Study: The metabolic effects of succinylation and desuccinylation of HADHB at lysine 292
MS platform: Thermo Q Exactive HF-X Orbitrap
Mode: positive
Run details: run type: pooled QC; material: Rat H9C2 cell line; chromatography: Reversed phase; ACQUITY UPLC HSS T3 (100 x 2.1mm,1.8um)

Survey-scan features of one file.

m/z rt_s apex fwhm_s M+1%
534.7478 51 4.3e6 9 -
217.1044 51 4.2e6 7 -
620.7476 51 3.8e6 4 -
332.9239 51 3.7e6 5 -
652.6577 51 3.6e6 13 -
252.9171 51 3.6e6 4 -
552.7188 51 3.2e6 7 -
326.8737 51 3.1e6 5 -
676.7004 51 3.0e6 6 -
362.8482 51 2.9e6 7 -
592.7078 51 2.5e6 8 -
356.7970 51 2.5e6 13 -
356.9671 51 2.4e6 3 -
554.7114 51 2.4e6 8 -
240.8775 51 2.3e6 10 -
390.8828 51 2.3e6 3 -
448.8405 51 2.3e6 5 -
736.6594 51 2.1e6 8 -
770.5729 51 1.9e6 13 -
734.6673 51 1.9e6 4 -
650.6616 51 1.5e6 3 -
296.8388 51 8.1e6 14 -
192.9616 51 6.3e6 6 -
310.8750 51 4.5e6 6 -
308.8781 51 4.4e6 6 -
250.9199 51 4.2e6 6 -
368.8337 51 2.8e6 5 -
426.7935 51 2.8e6 5 -
484.7486 51 2.8e6 5 -
714.5986 51 2.7e6 5 -
710.6165 51 2.5e6 7 -
482.7472 51 2.5e6 4 -
334.9211 51 2.2e6 4 -
772.5630 51 2.1e6 7 -
460.7638 51 1.9e6 7 -
344.8430 51 1.9e6 7 -
832.5136 51 1.8e6 4 -
317.1147 51 1.7e6 10 -
428.7894 51 1.6e6 4 -
183.9751 52 6.9e6 10 -
156.9638 52 2.9e6 18 -
228.1289 52 1.8e6 11 -
636.5871 52 1.7e6 4 -
366.8375 52 1.7e6 4 -
828.5310 52 1.6e6 8 -
526.6768 52 1.6e6 6 -
197.0780 52 1.6e6 10 -
570.6543 53 6.7e6 5 -
400.7526 53 6.2e6 7 -
79.9903 53 4.8e6 11 -
590.6118 53 3.7e6 7 -
552.6068 53 3.4e6 5 -
444.8687 53 3.1e6 3 -
644.5844 53 2.6e6 4 -
864.4236 53 2.6e6 4 -
334.7479 53 2.0e6 4 -
540.7386 53 1.9e6 8 -
658.6179 53 1.9e6 5 -
502.6328 53 1.7e6 4 -
512.7014 54 8.5e6 10 -
456.7398 54 6.3e6 8 -
436.7336 54 4.0e6 7 -
298.8360 54 3.0e6 13 -
750.5123 54 3.0e6 5 -
650.5647 54 2.4e6 5 -
378.7296 54 2.4e6 4 -
80.9428 54 2.3e6 5 -
322.8620 54 1.9e6 7 -
450.7120 54 1.7e6 4 -
804.4897 54 1.6e6 6 -
880.3976 54 1.6e6 3 -
782.4408 54 4.1e6 4 -
588.6168 54 4.0e6 5 -
544.6127 54 2.3e6 4 -
716.5816 54 2.2e6 5 -
778.4516 54 1.2e6 4 -
922.3925 55 1.7e6 4 -
461.7742 55 1.3e6 3 -
350.9863 56 4.2e6 8 -
188.1756 56 3.5e6 8 -
180.1474 56 2.2e6 13 -
313.2349 56 1.8e6 12 -
386.9159 57 6.2e6 2 -
160.1813 57 4.1e6 4 -
541.1168 57 2.2e6 15 -
138.0741 57 1.6e6 6 -
277.0620 57 1.0e7 3 -
176.0402 57 8.3e6 4 -
102.0345 57 7.8e6 3 -
341.0288 57 6.6e6 5 -
280.0928 57 6.3e6 4 -
302.1152 57 5.9e6 4 -
82.5377 57 5.7e6 3 -
225.0352 57 5.6e6 2 -
140.0680 57 5.5e6 6 -
164.0081 57 4.6e6 6 -
150.0141 57 4.5e6 16 -
263.1466 57 4.2e6 4 -
198.0856 57 3.8e6 4 -
98.0967 57 3.0e6 6 -
189.1348 57 2.5e6 4 -
151.0479 57 2.4e6 4 -
165.0513 57 2.4e6 7 -
181.0281 57 2.3e6 2 -
352.0552 57 2.1e6 5 -
152.0318 57 2.0e6 19 -
309.2030 57 1.6e6 6 -
279.9467 57 1.4e6 5 -
205.0688 57 1.2e6 4 -
85.0892 58 1.0e7 2 -
106.0500 58 9.6e6 3 -
156.0767 58 8.8e6 4 -
133.0737 58 7.5e6 4 -
399.1461 58 5.5e6 3 -
240.4487 58 4.8e6 3 -
284.0725 58 4.7e6 4 -
162.1126 58 3.8e6 4 -
460.9870 58 3.5e6 4 -
170.0923 58 3.4e6 3 -
300.6460 58 3.2e6 3 -
127.1233 58 3.1e6 3 -
172.9565 58 2.3e6 11 -
365.1050 58 2.1e6 2 -
377.0060 58 2.1e6 7 -
185.9603 58 1.8e6 5 -
229.9411 58 1.7e6 7 -
326.0138 58 1.6e6 3 -
283.9879 58 1.6e6 3 -
379.0027 58 1.5e6 6 -
80.0500 59 9.5e6 3 -
170.0422 59 7.2e6 5 -
403.0287 59 6.9e6 4 -
144.0481 59 6.6e6 3 -
258.1107 59 4.5e6 3 -
333.9644 59 3.7e6 8 -
311.9829 59 3.4e6 3 -
289.9449 59 2.7e6 6 -
225.2057 59 2.2e6 4 -
522.9851 59 1.8e6 5 -
75.0447 60 9.9e6 14 -
323.0107 60 3.3e6 4 -
122.0967 60 2.4e6 10 -
453.9238 60 2.1e6 3 -
128.1434 60 1.9e6 10 -
204.0864 60 1.4e6 6 -
290.0012 60 1.3e6 3 -
186.0759 60 1.3e6 9 -
115.0869 60 1.0e6 7 -
334.7944 60 9.7e5 8 -
366.1391 60 8.6e5 5 -
436.7353 60 8.2e5 6 -
320.8656 60 6.8e6 10 -
131.0107 60 6.8e6 9 -
284.8888 60 4.2e6 10 -
100.9887 60 2.2e6 6 -
322.8619 60 2.2e6 9 -
130.0652 60 2.1e6 10 -
164.1365 60 2.0e6 9 -
167.0928 60 1.9e6 5 -
344.8449 60 1.7e6 8 -
336.8387 60 1.7e6 8 -
331.0021 60 1.6e6 11 -
358.8205 60 1.4e6 8 -
402.8020 60 1.4e6 6 -
249.1560 60 1.2e6 3 -
216.8809 60 9.9e5 6 -
121.0285 60 9.7e5 8 -
458.7637 60 8.0e5 5 -
85.0494 60 7.7e5 6 -
229.1429 60 7.5e5 8 -
153.0407 60 7.2e5 8 -
113.0003 61 8.7e6 8 -
342.8479 61 4.7e6 10 -
378.8246 61 1.5e6 6 -
436.7813 61 1.2e6 7 -
462.8055 61 1.1e6 8 -
118.0763 61 9.7e5 5 -
498.7830 61 8.7e5 8 -
416.7792 61 8.7e5 7 -
414.7361 61 7.9e5 4 -
89.0796 61 7.9e5 8 -
115.0948 61 7.7e5 8 -
181.0494 62 1.5e6 9 -
187.0647 62 9.7e5 8 -
518.7170 62 8.4e5 5 -
125.0599 62 8.3e5 8 -
141.0658 62 8.0e5 5 -
183.0808 63 7.0e6 9 -
75.0640 63 6.4e6 15 -
205.1433 63 3.0e6 10 -
280.1632 63 2.4e6 10 -
128.0710 63 2.3e6 10 -
121.1014 63 1.1e6 7 -
98.0607 63 1.0e6 9 -
215.1637 63 9.6e5 8 -
256.2639 63 8.6e5 8 -
380.8223 63 8.3e5 5 -
90.0918 63 1.8e6 9 -
108.0450 63 1.1e6 9 -
429.0886 63 1.1e6 8 -
217.1800 63 8.6e5 8 -
88.0400 64 3.5e6 140 -
117.1024 64 2.8e6 11 -
99.0446 64 2.8e6 8 -
110.0602 64 2.4e6 13 -
355.0705 64 2.2e6 10 -
192.1600 64 1.8e6 5 -
150.0270 64 1.8e6 9 -
153.0906 64 1.4e6 8 -
593.1573 64 9.5e5 8 -
214.0888 64 8.6e5 5 -
503.1049 64 7.5e5 5 -
174.1487 64 7.0e5 5 -
130.0867 65 8.5e6 7 -
224.1283 65 3.4e6 5 -
129.1025 65 3.1e6 9 -
223.0641 65 2.9e6 16 -
111.0806 65 2.7e6 11 -
129.0915 65 2.6e6 10 -
127.0756 65 2.0e6 10 -
266.0739 65 1.8e6 5 -
113.0964 65 1.3e6 8 -
171.1378 65 1.2e6 9 -
194.1387 65 1.0e6 3 -
198.0974 65 1.0e6 8 -
105.0339 65 9.0e5 8 -
76.0650 65 8.6e5 8 -
187.1332 65 8.5e5 7 -
123.0806 65 8.2e5 8 -
185.1540 65 8.1e5 7 -
116.1074 65 7.5e5 8 -
226.0971 65 7.5e5 8 -
109.1016 66 4.3e6 63 -
85.0290 66 3.2e6 22 -
140.0684 66 3.1e6 4 -
158.1538 66 3.0e6 10 -
184.0588 66 2.9e6 7 -
157.1223 66 1.8e6 9 -
139.0502 66 1.5e6 5 -
206.0402 66 1.5e6 6 -
115.0392 66 1.5e6 8 -
282.0098 66 1.4e6 4 -
202.1806 66 1.4e6 3 -
123.1169 66 1.3e6 8 -
255.0002 66 1.2e6 5 -
256.0814 66 1.1e6 3 -
275.0271 66 1.0e6 5 -
173.1172 66 1.0e6 7 -
372.1008 66 1.0e6 7 -
373.1009 66 8.6e5 5 -
221.1536 66 8.3e5 6 -
233.1168 66 7.6e5 8 -
269.1076 66 7.6e5 5 -
127.0393 66 8.4e6 70 -
145.0498 66 7.0e6 12 9
101.0602 66 5.8e6 11 -
197.0406 66 4.9e6 5 -
404.8481 66 4.2e6 9 -
79.0217 66 4.1e6 5 -
97.0653 66 3.6e6 50 -
99.0808 66 3.5e6 8 -
151.1117 66 2.8e6 14 -
113.0603 66 2.7e6 9 -
127.1117 66 2.4e6 10 -
116.9949 66 2.1e6 9 -
169.1223 66 1.8e6 10 -
97.0290 66 1.8e6 8 -
194.0219 66 1.7e6 5 -
337.0277 66 1.3e6 3 -
161.0807 66 1.2e6 8 -
205.0864 66 9.8e5 9 -
149.0963 66 9.1e5 8 -
137.0961 66 9.1e5 8 -
158.0812 66 8.7e5 8 -
161.0961 66 8.5e5 6 -
133.0969 66 8.0e5 5 -
83.0862 66 7.4e5 8 -
89.0240 67 1.0e7 7 -
240.9255 67 6.2e6 5 -
278.8815 67 5.0e6 4 -
445.1205 67 4.5e6 11 -
502.8266 67 3.9e6 3 -
143.1070 67 3.2e6 9 -
81.0704 67 3.1e6 13 -
398.8379 67 3.1e6 3 -
622.7809 67 2.5e6 2 -
196.9617 67 2.4e6 3 -
155.1067 67 2.3e6 9 -
360.8832 67 2.0e6 3 -
141.0913 67 2.0e6 9 -
135.0806 67 1.8e6 8 -
195.0999 67 1.2e6 5 -
152.0165 67 1.2e6 9 -
338.9017 67 1.2e6 5 -
116.0110 67 1.1e6 5 -
105.0703 67 8.0e5 8 -
172.0401 68 5.7e6 4 -
146.0812 68 2.2e6 10 -
352.0552 69 9.6e6 4 -
112.0509 69 8.3e6 4 -
139.1119 69 5.1e6 17 -
90.0457 69 4.6e6 2 -
244.0924 69 4.3e6 3 -
152.0707 69 4.1e6 5 -
226.0444 69 3.9e6 6 -
109.0649 69 3.7e6 5 -
231.0835 69 3.6e6 6 -
241.0237 69 3.5e6 9 -
223.0339 69 3.0e6 2 -
152.0322 69 8.8e6 5 -
168.0657 69 7.6e6 4 -
370.0514 69 7.5e6 4 -
208.0633 69 7.3e6 6 -
113.0398 69 7.2e6 5 -
115.0756 69 6.5e6 14 -
215.0163 69 6.4e6 4 -
686.0953 69 6.0e6 4 -
138.0466 69 4.6e6 3 -
87.1034 69 4.4e6 5 -
201.0525 69 3.8e6 2 -
233.1490 69 3.4e6 4 -
121.0649 70 9.0e6 5 -
198.0871 70 5.6e6 4 -
87.0939 70 5.0e6 4 -
179.0482 70 4.7e6 3 -
118.0653 71 5.5e6 6 -
245.0770 71 5.4e6 6 -
137.1324 71 3.7e6 59 -
245.1500 71 2.7e6 14 -
96.0424 71 2.2e6 6 -
267.0595 72 5.7e6 7 -
193.0681 72 5.7e6 7 -
294.2276 72 4.8e6 7 -
308.5837 72 2.1e6 10 -
161.1276 72 8.5e6 5 -
164.9302 72 6.8e6 11 -
385.1295 72 3.2e6 6 -
240.9251 72 3.0e6 6 -
262.9066 73 9.8e6 5 -
140.1430 73 8.8e6 7 -
92.1347 73 8.5e6 5 -
291.0691 74 4.5e6 5 -
382.8657 74 4.3e6 5 -
269.0882 75 4.5e6 10 -
276.1444 75 4.0e6 12 -
294.1553 75 8.1e6 11 -
306.0799 75 6.6e6 9 -
126.0219 75 2.7e6 27 -
238.1478 75 2.1e6 5 -
444.0316 75 2.1e6 37 -
217.0469 76 3.9e6 32 -
142.0263 76 2.9e6 20 -
271.0749 76 2.4e6 7 -
196.9611 76 2.0e6 12 -
168.0651 76 1.6e6 11 -
123.0808 76 1.4e6 23 -
239.1610 77 3.4e6 32 -
229.0992 77 2.4e6 11 -
215.0163 77 1.6e6 6 -
153.0535 77 1.3e6 8 -
195.0997 77 1.2e6 9 -
267.1556 77 1.0e6 5 -
614.1622 78 3.3e6 5 -
339.1932 78 3.3e6 4 -
134.0447 78 2.5e6 7 -
135.0027 78 2.1e6 5 -
310.0868 78 1.9e6 5 -
131.0533 78 1.8e6 6 -
181.4601 78 1.8e6 6 -
129.0539 78 1.6e6 5 -
215.1265 78 9.3e5 23 -
204.0635 78 4.5e6 4 -
96.0424 78 2.6e6 19 -
302.1439 78 1.7e6 40 -
240.4486 78 1.6e6 11 -
350.9869 78 1.5e6 24 -
89.1079 78 1.1e6 23 -
214.0885 78 9.8e5 15 -
119.0491 79 7.0e6 4 -
147.0441 79 6.6e6 3 -
299.5107 79 3.6e6 4 -
253.9505 79 2.9e6 32 -
106.0503 79 2.7e6 51 -
415.1634 79 1.9e6 3 -
169.1223 79 1.6e6 54 -
137.0709 79 1.1e6 28 -
185.1536 79 1.0e6 14 -
171.1007 79 9.3e5 5 -
362.0862 80 6.8e6 8 -
248.0322 80 5.3e6 5 -
364.1174 80 2.2e6 9 -
127.0756 80 1.8e6 96 -
189.1130 80 1.7e6 5 -
166.0729 80 1.6e6 4 -
153.9787 80 1.3e6 6 -
520.1404 80 1.2e6 26 -
305.5028 80 1.1e6 3 -
237.1467 80 1.1e6 23 -
149.0961 80 1.1e6 23 -
384.0668 80 9.7e5 4 -
